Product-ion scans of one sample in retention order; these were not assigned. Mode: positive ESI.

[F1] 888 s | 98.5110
87.0026	100
96.0078	78
97.0094	14
85.0219	7
96.9934	5

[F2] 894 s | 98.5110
87.0031	100
96.0077	66
77.9982	4
90.9449	4
95.0104	3

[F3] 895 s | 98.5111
87.0033	100
96.0081	93
77.9990	9
90.9448	8
95.0087	3
89.9685	2
88.0048	2

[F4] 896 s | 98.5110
96.0083	100
87.0034	88
77.9995	7
86.0057	6
90.9464	4
97.0043	3

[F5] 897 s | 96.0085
87.0040	100
96.0087	38
77.9971	6
86.0052	5
93.0206	3
90.9464	3

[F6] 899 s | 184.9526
159.9669	100
141.9593	32
163.9367	29
145.9269	27
90.9464	25
136.9501	24
131.9713	22
148.9774	16
107.9504	15
146.9587	11
113.9649	11
90.9184	9
118.9390	8
157.9689	8
99.9476	7
100.9382	7
128.9473	6
181.9510	6

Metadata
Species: Citrus sinensis
Mass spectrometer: maXis 4G
Study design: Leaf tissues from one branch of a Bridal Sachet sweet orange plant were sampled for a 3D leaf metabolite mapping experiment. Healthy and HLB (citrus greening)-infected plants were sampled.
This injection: material: leaf; extract: ethanol (100%)
Study: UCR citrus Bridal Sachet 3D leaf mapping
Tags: citrus, orange, HLB, greening, leaf
Accession: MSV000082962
